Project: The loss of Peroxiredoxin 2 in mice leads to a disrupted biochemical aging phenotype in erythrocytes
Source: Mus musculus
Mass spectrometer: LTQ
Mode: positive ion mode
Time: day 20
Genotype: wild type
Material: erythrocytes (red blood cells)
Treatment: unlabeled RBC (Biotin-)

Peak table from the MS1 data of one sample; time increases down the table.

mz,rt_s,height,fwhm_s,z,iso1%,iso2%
417.3,188,3.7e4,12,-,-,-
258.1,188,1.1e4,6,-,-,-
504.3,188,8.5e3,3,-,-,-
193.1,189,1.5e4,3,-,-,-
126.2,189,9.4e3,12,-,-,-
248.1,190,1.4e4,6,-,-,-
344.8,190,8.0e3,3,-,-,-
462.0,190,7.4e3,2,-,-,-
561.1,190,2.7e4,2,1,25,-
470.5,190,2.2e4,2,1,49,19
262.1,190,1.9e4,4,-,-,-
448.2,190,1.7e4,3,-,-,-
327.1,190,1.4e4,3,-,-,-
563.1,190,1.2e4,2,-,-,-
255.1,191,3.0e4,3,-,-,-
348.1,191,2.8e4,2,1,31,18
275.2,191,1.4e4,3,-,-,-
319.1,191,1.0e4,3,-,-,-
632.7,191,1.9e4,3,1,33,12
304.1,191,1.6e4,3,-,-,-
627.6,191,1.3e4,1,-,-,-
340.2,191,7.6e3,3,-,-,-
188.1,192,2.4e4,14,-,-,-
411.1,193,3.4e4,10,-,-,-
194.1,193,2.8e4,21,-,-,-
408.4,193,7.3e3,6,-,-,-
172.3,193,4.1e4,6,-,-,-
223.1,193,2.4e4,35,-,-,-
139.1,193,2.1e4,38,-,-,-
226.1,193,2.0e4,5,-,-,-
121.2,193,2.0e4,13,-,-,-
189.1,193,1.9e4,22,-,-,-
320.2,193,6.7e3,3,-,-,-
520.2,194,4.8e4,2,1,21,-
460.2,194,9.2e3,2,-,-,-
534.3,194,4.8e4,3,1,20,-
539.2,194,9.2e3,1,1,22,17
403.5,194,7.0e3,4,-,-,-
526.4,194,6.7e3,4,-,-,-
407.4,195,6.8e3,11,-,-,-
329.9,195,2.3e4,21,-,-,-
325.3,195,1.9e4,34,-,-,-
230.1,195,1.3e4,22,-,-,-
274.1,195,9.7e3,5,-,-,-
361.2,196,3.7e4,2,1,22,9
296.2,196,1.9e4,2,-,-,-
349.1,196,1.1e4,2,-,-,-
517.1,196,7.6e3,3,1,44,28
295.2,196,9.3e3,5,-,-,-
125.2,197,8.6e3,22,-,-,-
305.1,197,6.7e3,9,-,-,-
155.1,199,1.9e4,36,-,-,-
316.2,199,8.9e3,4,-,-,-
296.0,199,7.4e3,10,-,-,-
129.1,199,3.6e4,47,-,-,-
303.3,199,1.1e4,2,-,-,-
560.2,199,8.9e3,3,1,58,-
124.1,200,6.2e4,21,-,-,-
564.3,200,4.5e4,3,1,28,6
193.2,200,1.8e4,17,-,-,-
426.1,200,1.3e4,13,-,-,-
256.2,200,1.7e4,35,-,-,-
222.1,200,1.3e4,34,-,-,-
101.2,200,1.1e4,34,-,-,-
578.2,200,3.8e4,2,-,-,-
163.1,200,2.5e4,48,-,-,-
504.3,200,8.6e3,2,1,41,-
583.3,200,7.8e3,1,1,31,-
592.3,201,7.5e3,3,1,33,-
107.2,201,1.0e4,24,-,-,-
408.8,202,1.0e4,5,-,-,-
208.1,202,2.3e4,14,-,-,-
191.1,202,1.7e4,22,-,-,-
410.6,203,2.5e4,8,-,-,-
119.1,203,1.5e4,20,-,-,-
412.8,203,1.2e4,9,-,-,-
309.1,203,7.7e3,10,-,-,-
148.3,204,2.9e4,35,-,-,-
409.8,204,1.2e4,6,-,-,-
407.3,204,9.0e3,4,-,-,-
209.1,204,2.6e4,22,-,-,-
341.2,204,9.1e3,3,-,-,-
412.0,205,2.3e4,8,-,-,-
253.2,205,9.9e3,14,-,-,-
192.1,205,3.8e4,3,-,-,-
608.3,205,3.6e4,2,1,27,-
246.1,205,1.6e4,22,-,-,-
250.1,205,8.9e3,17,-,-,-
315.1,205,7.1e3,7,-,-,-
146.1,206,2.2e4,3,-,-,-
622.3,206,2.4e4,2,1,37,-
104.2,207,2.0e4,37,-,-,-
158.2,207,1.8e4,21,-,-,-
408.5,207,1.2e4,10,-,-,-
176.1,207,3.5e4,7,-,-,-
413.0,207,1.3e4,5,-,-,-
332.0,207,6.6e3,12,-,-,-
149.0,208,6.0e4,22,-,-,-
272.1,208,1.2e4,21,-,-,-
407.6,208,1.0e4,5,-,-,-
